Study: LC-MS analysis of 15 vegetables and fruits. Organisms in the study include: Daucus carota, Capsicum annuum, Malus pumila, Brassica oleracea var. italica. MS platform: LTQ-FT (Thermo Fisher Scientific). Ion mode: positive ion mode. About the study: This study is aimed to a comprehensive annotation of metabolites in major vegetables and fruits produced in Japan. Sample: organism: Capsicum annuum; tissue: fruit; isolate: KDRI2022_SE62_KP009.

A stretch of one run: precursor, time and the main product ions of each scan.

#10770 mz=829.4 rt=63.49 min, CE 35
>50%: m/z 619.3
15-50%: m/z 250.2; 291.1; 293.0; 474.2; 723.3; 811.3
4-15%: m/z 265.2; 355.1; 356.2; 500.3; 602.4
<4%: m/z 310.2; 329.0; 429.3; 483.3; 504.5; 797.3

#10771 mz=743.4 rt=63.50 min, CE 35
>50%: m/z 729.2
15-50%: m/z 282.1; 318.1; 341.1; 355.3; 400.4; 418.8; 462.4; 529.0; 547.4; 567.6; 582.7; 696.1; 701.7; 725.1; 726.7; 727.5
4-15%: m/z 257.1

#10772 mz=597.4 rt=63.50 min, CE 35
>50%: m/z 433.2; 435.3; 451.2; 579.5
15-50%: m/z 215.0; 287.3; 289.6; 309.3; 361.5; 363.3; 415.2; 417.2; 417.9; 453.2; 481.2; 507.2; 537.5; 588.5

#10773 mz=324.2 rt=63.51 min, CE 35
>50%: m/z 268.2
<4%: m/z 211.9; 306.1

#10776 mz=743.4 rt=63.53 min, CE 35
>50%: m/z 726.5
15-50%: m/z 251.4; 396.3; 418.3; 420.1; 451.5; 477.3; 582.2; 585.3; 596.4; 597.6; 725.2; 729.0
4-15%: m/z 387.2; 432.6; 500.0; 614.3; 727.5

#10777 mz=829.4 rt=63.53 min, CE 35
>50%: m/z 619.3
15-50%: m/z 250.1; 291.2; 293.1; 356.2; 474.2; 602.3; 723.3
4-15%: m/z 310.1; 338.3; 438.0; 500.2; 811.4
<4%: m/z 265.1; 355.0; 457.3; 767.3; 812.6

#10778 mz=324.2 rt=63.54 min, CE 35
>50%: m/z 268.1
<4%: m/z 212.1; 306.2

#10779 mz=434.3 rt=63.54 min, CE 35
>50%: m/z 416.2
15-50%: m/z 283.2; 301.3
4-15%: m/z 191.1; 203.1; 205.0; 227.2; 244.2; 255.3; 273.2; 353.2; 355.1; 370.2; 371.1; 398.8; 415.5
<4%: m/z 189.1; 319.3

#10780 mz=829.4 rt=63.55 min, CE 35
>50%: m/z 250.2; 474.2; 619.1; 620.4
15-50%: m/z 291.1; 293.2; 356.0; 475.1; 602.2; 723.4; 724.4
4-15%: m/z 251.1; 292.3; 500.4; 501.2; 603.2; 811.4; 812.5

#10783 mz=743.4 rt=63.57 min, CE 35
>50%: m/z 382.3; 445.3; 628.9; 714.2
15-50%: m/z 246.3; 251.1; 270.2; 337.3; 338.3; 433.9; 434.6; 527.4; 563.3; 571.3; 582.1; 650.2; 712.5; 716.2

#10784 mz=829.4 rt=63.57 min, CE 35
>50%: m/z 619.3
15-50%: m/z 250.2; 291.1; 293.1; 356.1; 474.2; 602.3; 723.4
4-15%: m/z 265.2; 355.2; 438.2; 500.1; 811.3
<4%: m/z 338.0; 622.5; 665.8; 767.2; 798.2

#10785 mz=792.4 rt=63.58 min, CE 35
>50%: m/z 698.2; 755.8; 775.6
15-50%: m/z 253.6; 303.1; 377.2; 381.7; 592.5; 711.0; 727.8; 744.4; 749.4; 760.6; 774.4
4-15%: m/z 468.6; 680.6; 730.5; 738.3

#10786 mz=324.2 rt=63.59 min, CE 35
>50%: m/z 268.1
<4%: m/z 212.1; 306.0

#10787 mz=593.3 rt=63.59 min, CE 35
>50%: m/z 575.3
15-50%: m/z 329.4; 395.2; 413.3; 431.4; 549.2; 557.4
4-15%: m/z 255.3; 323.3; 327.3; 339.0; 356.6; 359.2; 377.3; 411.2; 429.3; 531.2; 539.5

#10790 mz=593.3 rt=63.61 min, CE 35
>50%: m/z 575.3
15-50%: m/z 549.2
4-15%: m/z 267.1; 283.2; 288.9; 299.2; 309.2; 367.0; 385.3; 395.3; 431.1; 465.2; 503.4; 527.7; 539.3; 557.0; 565.3; 576.3

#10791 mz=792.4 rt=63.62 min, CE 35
>50%: m/z 302.8; 698.3; 750.4; 760.3; 773.5; 774.4; 775.7
15-50%: m/z 380.2; 400.6; 583.3; 595.4; 610.4; 667.3; 714.8; 718.3; 721.3; 747.0; 748.5

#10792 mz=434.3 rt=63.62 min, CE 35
>50%: m/z 283.2; 416.2
15-50%: m/z 301.1
4-15%: m/z 191.1; 210.0; 227.2; 229.8; 244.1; 255.2; 265.1; 273.3; 353.2; 371.1; 393.0; 417.4
<4%: m/z 213.2; 363.8; 398.1

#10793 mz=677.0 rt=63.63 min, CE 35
>50%: m/z 658.3; 659.3
15-50%: m/z 225.3; 365.2; 407.1; 415.3; 454.9; 461.0; 494.9; 506.4; 519.4; 534.0; 537.3; 596.4; 615.4; 617.8; 636.1; 645.2

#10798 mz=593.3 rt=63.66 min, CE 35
>50%: m/z 575.3
15-50%: m/z 395.3; 413.4; 431.3; 549.4; 557.3; 576.5
4-15%: m/z 217.4; 225.1; 257.2; 267.4; 283.4; 284.8; 307.3; 309.8; 369.1; 447.5; 552.1

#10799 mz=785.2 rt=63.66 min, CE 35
>50%: m/z 638.5
15-50%: m/z 480.1; 493.2; 494.2; 496.4; 639.4; 735.1; 741.2; 748.3; 766.5; 767.4
4-15%: m/z 435.4; 449.5; 464.5; 519.1; 609.2; 637.5; 753.5

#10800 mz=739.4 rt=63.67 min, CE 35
>50%: m/z 721.2
15-50%: m/z 221.2; 405.4; 503.4; 635.3; 653.3
4-15%: m/z 257.3; 371.2; 389.3; 395.4; 421.2; 424.4; 451.2; 541.4; 559.2; 651.1; 677.4; 695.6

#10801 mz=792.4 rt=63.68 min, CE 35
>50%: m/z 466.9; 616.1; 668.5; 694.1; 714.2; 774.4; 776.0
15-50%: m/z 315.3; 610.2; 630.1; 682.0; 704.5; 715.4; 728.6; 733.5; 747.9; 760.3; 765.0

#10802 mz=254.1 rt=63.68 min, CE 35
>50%: m/z 206.0; 236.0
15-50%: m/z 218.0
4-15%: m/z 145.9; 187.9
<4%: m/z 163.0; 176.0; 180.0; 208.0; 210.0; 211.0; 212.1; 225.9; 237.0

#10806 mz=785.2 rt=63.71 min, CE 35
>50%: m/z 638.6
15-50%: m/z 493.2; 494.3; 592.3; 606.3; 625.1; 637.8; 725.1; 731.3; 741.5; 767.1
4-15%: m/z 322.5; 332.3; 497.3; 539.3; 623.3; 748.4; 755.6

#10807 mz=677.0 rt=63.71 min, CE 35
>50%: m/z 515.4; 537.4; 658.7
15-50%: m/z 265.0; 293.3; 304.2; 326.2; 327.9; 397.2; 437.2; 460.9; 467.2; 555.4; 575.5; 586.2; 623.2; 633.4; 641.5

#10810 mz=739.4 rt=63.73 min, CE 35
>50%: m/z 721.5
15-50%: m/z 265.2; 389.5; 405.1; 437.5; 449.3; 487.2; 491.2; 578.6; 639.2; 655.3; 695.4; 696.2; 703.0; 704.7
4-15%: m/z 377.2; 593.0; 720.5

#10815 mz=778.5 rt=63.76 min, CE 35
>50%: m/z 357.8; 598.2; 633.3; 746.3; 760.1
15-50%: m/z 262.9; 293.0; 381.0; 418.2; 429.2; 500.4; 622.9; 627.6; 689.7; 732.0; 734.4; 761.3; 765.4

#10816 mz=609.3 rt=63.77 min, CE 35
>50%: m/z 591.2
15-50%: m/z 447.1; 505.2; 565.4; 573.1
4-15%: m/z 257.1; 265.3; 305.4; 355.0; 371.3; 411.5; 429.3; 497.3; 535.2; 553.4; 564.3; 567.7; 573.9

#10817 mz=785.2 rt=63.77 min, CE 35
>50%: m/z 638.5
15-50%: m/z 637.4; 639.5; 766.7; 767.4
4-15%: m/z 347.3; 449.5; 467.0; 492.1; 493.3; 494.4; 605.1; 629.6; 717.8; 738.5; 740.6
<4%: m/z 412.4; 658.7

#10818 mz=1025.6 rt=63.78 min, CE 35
>50%: m/z 995.4
15-50%: m/z 432.4; 703.2; 830.3; 1001.1
4-15%: m/z 339.1; 472.6; 637.7; 660.8; 705.1; 719.4; 736.3; 809.4; 865.4; 874.5; 895.3; 957.8; 990.9

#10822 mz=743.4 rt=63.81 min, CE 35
>50%: m/z 242.9; 354.2; 399.1; 417.4; 478.9; 581.1; 625.1; 725.3
15-50%: m/z 447.5; 458.9; 467.2; 473.2; 489.2; 587.4; 597.3; 639.3; 697.4; 720.8

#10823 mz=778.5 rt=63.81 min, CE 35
>50%: m/z 488.2; 616.7; 643.5
15-50%: m/z 311.1; 372.9; 379.2; 404.1; 473.6; 529.9; 530.5; 546.0; 547.4; 584.3; 615.3; 633.5; 657.8; 700.5; 759.6

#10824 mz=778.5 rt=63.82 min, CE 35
>50%: m/z 736.5; 761.6
15-50%: m/z 263.0; 273.2; 309.3; 389.1; 431.3; 501.3; 545.5; 546.5; 643.3; 677.6; 686.4; 720.1; 746.9; 754.7; 758.4
4-15%: m/z 650.2

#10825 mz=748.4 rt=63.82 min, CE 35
>50%: m/z 410.9; 702.0; 729.8
15-50%: m/z 323.3; 436.1; 447.3; 465.1; 474.5; 492.1; 543.4; 549.2; 585.4; 586.4; 650.9; 658.9; 704.5; 711.4; 730.8

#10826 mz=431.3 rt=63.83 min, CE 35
>50%: m/z 413.2
15-50%: m/z 285.2; 395.2
4-15%: m/z 173.0; 189.0; 209.1; 229.1; 255.2; 257.2; 265.2; 267.2; 283.2; 301.3; 341.2; 351.1; 367.2; 369.4; 377.3

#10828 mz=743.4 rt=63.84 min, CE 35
>50%: m/z 417.1; 563.0; 707.2
15-50%: m/z 213.1; 231.0; 325.3; 337.5; 345.3; 380.1; 381.4; 395.2; 506.8; 580.9; 597.1; 705.6; 710.4; 712.5; 725.4

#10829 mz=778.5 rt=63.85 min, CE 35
>50%: m/z 411.8; 520.6; 652.5; 734.7; 760.5; 761.5; 763.9
15-50%: m/z 268.3; 504.0; 531.6; 556.0; 574.5; 596.1; 616.2; 678.0; 732.0; 734.1; 759.2

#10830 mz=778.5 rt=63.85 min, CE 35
>50%: m/z 617.5; 698.3; 760.6
15-50%: m/z 331.9; 494.3; 658.6; 669.3; 715.3; 717.4; 735.7; 761.5
4-15%: m/z 465.1; 544.9; 562.8; 707.3; 732.6; 752.2; 778.5

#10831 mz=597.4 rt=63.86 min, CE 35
>50%: m/z 417.2; 451.1; 561.4; 579.1
15-50%: m/z 271.1; 283.4; 321.5; 361.4; 363.2; 373.2; 375.2; 396.7; 399.4; 415.3; 433.4; 499.6; 543.4; 588.4

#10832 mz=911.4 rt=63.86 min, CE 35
>50%: m/z 613.3; 879.3
4-15%: m/z 645.2; 756.3; 788.2
<4%: m/z 448.4; 449.4; 460.2; 476.3; 490.2; 522.4; 595.0; 716.5; 789.3; 835.5; 861.2

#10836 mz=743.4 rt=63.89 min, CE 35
>50%: m/z 417.3; 597.1; 725.2
15-50%: m/z 245.3; 359.4; 363.2; 381.3; 433.6; 487.6; 562.2; 563.2; 571.5; 581.2; 585.2; 596.3; 637.8; 697.2; 707.0

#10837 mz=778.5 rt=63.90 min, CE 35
>50%: m/z 547.3; 599.1; 705.9; 751.9; 761.0
15-50%: m/z 256.9; 275.1; 320.2; 375.3; 447.3; 546.6; 585.3; 670.1; 735.5; 742.4
4-15%: m/z 247.1; 469.4; 679.5

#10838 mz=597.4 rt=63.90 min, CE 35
>50%: m/z 451.0; 579.1
15-50%: m/z 271.1; 417.2; 433.1; 435.2
4-15%: m/z 213.3; 241.1; 301.4; 313.1; 343.5; 348.2; 351.2; 389.2; 415.3; 426.4; 506.5; 583.9

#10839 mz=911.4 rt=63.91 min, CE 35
>50%: m/z 613.2; 879.3
4-15%: m/z 448.3; 645.1; 756.3; 788.3; 878.6
<4%: m/z 357.0; 460.3; 490.2; 492.3; 522.1; 565.1; 591.1; 595.3; 744.1; 861.3; 893.4

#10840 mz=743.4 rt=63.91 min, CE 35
>50%: m/z 347.0; 366.9; 498.9; 582.5; 691.5; 712.4; 728.4
15-50%: m/z 419.1; 435.2; 495.3; 555.5; 563.7; 565.5; 599.4; 682.5; 701.2; 726.8; 727.6

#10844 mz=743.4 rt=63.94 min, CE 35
>50%: m/z 382.3; 417.2; 420.3; 421.5; 561.1; 564.5; 595.3
15-50%: m/z 261.0; 293.3; 352.3; 375.5; 453.1; 586.3; 654.2; 681.1; 707.3; 726.2; 728.6

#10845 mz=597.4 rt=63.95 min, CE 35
>50%: m/z 451.2; 579.2
15-50%: m/z 399.3; 417.3; 435.1; 525.0
4-15%: m/z 271.2; 299.3; 348.0; 381.3; 389.6; 397.4; 408.9; 433.3; 470.9; 536.3; 543.3; 580.5

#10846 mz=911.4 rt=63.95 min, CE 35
>50%: m/z 613.2; 879.3
4-15%: m/z 645.1; 756.3; 788.3
<4%: m/z 430.3; 448.3; 460.4; 490.3; 522.4; 595.4; 789.2; 861.0

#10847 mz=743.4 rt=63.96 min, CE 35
>50%: m/z 583.1; 709.4; 727.3
15-50%: m/z 277.2; 395.5; 437.4; 483.5; 509.8; 513.3; 663.9; 677.2; 689.4; 691.4; 731.5
4-15%: m/z 418.4; 421.4; 565.0; 708.0

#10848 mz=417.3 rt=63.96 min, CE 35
>50%: m/z 399.2
15-50%: m/z 257.3; 269.2; 271.2; 283.3; 381.2
4-15%: m/z 161.1; 255.2; 281.2; 293.1; 295.2; 307.2; 311.1; 325.3; 337.4; 343.3; 355.3; 363.3

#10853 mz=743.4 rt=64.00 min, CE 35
>50%: m/z 504.8; 645.4; 690.1; 708.0
15-50%: m/z 252.1; 262.1; 280.9; 287.7; 307.1; 386.3; 399.0; 436.0; 578.4; 580.9; 680.8; 683.3; 687.7; 726.6

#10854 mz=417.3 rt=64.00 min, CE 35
>50%: m/z 399.3
15-50%: m/z 257.1; 269.3; 271.3; 381.3
4-15%: m/z 161.2; 255.2; 281.2; 283.2; 293.2; 295.2; 307.3; 313.3; 325.4; 337.3; 341.2; 355.2; 363.3

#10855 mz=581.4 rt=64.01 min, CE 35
>50%: m/z 417.3; 435.2; 562.7; 563.6
15-50%: m/z 225.5; 349.2; 387.0; 399.5; 490.7; 537.0; 544.8
4-15%: m/z 276.8; 305.3; 369.5; 389.5; 408.1; 425.5; 551.5

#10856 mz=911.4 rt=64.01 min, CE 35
>50%: m/z 613.1; 614.3; 879.2; 880.2
4-15%: m/z 645.2; 646.2; 756.2; 757.1; 788.1; 789.2
<4%: m/z 285.3; 448.2; 450.2; 477.1; 491.2; 836.2; 850.7; 861.3

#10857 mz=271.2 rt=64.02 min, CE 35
>50%: m/z 161.1; 201.2; 215.1
15-50%: m/z 94.9; 135.0; 147.0; 149.1; 159.1; 163.1; 175.0; 187.1; 189.2; 229.1; 243.1; 253.1
4-15%: m/z 119.0; 123.0; 173.1

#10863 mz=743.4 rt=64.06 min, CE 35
>50%: m/z 356.4; 417.2; 698.4; 725.4; 726.7
15-50%: m/z 355.4; 395.2; 411.7; 452.2; 495.3; 546.3; 582.3; 597.3; 625.8; 668.0; 695.1; 702.3; 711.2

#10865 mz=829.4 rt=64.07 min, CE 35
>50%: m/z 619.3
15-50%: m/z 250.1; 291.1; 474.3; 618.7; 723.4
4-15%: m/z 293.0; 356.2; 500.2; 602.3; 811.3
<4%: m/z 309.0; 338.2; 355.0; 442.1; 574.4; 601.7; 666.5

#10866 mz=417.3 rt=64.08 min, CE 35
>50%: m/z 399.3
15-50%: m/z 269.2; 283.3; 381.3
4-15%: m/z 147.1; 159.1; 211.1; 243.2; 257.3; 271.2; 281.3; 295.2; 307.3; 313.3; 325.2; 337.1; 363.2; 373.4

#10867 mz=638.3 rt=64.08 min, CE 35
>50%: m/z 355.0; 602.1; 620.2
15-50%: m/z 266.1; 439.1; 457.1; 500.0; 532.0
4-15%: m/z 282.0; 284.0; 309.2; 339.0; 351.1; 417.3; 429.4; 577.2; 594.5; 610.1

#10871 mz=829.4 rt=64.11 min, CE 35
>50%: m/z 619.2
15-50%: m/z 291.1; 602.2
4-15%: m/z 250.1; 293.1; 474.3; 500.1; 723.4
<4%: m/z 265.1; 309.2; 338.1; 355.2; 356.2; 372.5; 438.1; 439.3; 797.1; 811.4
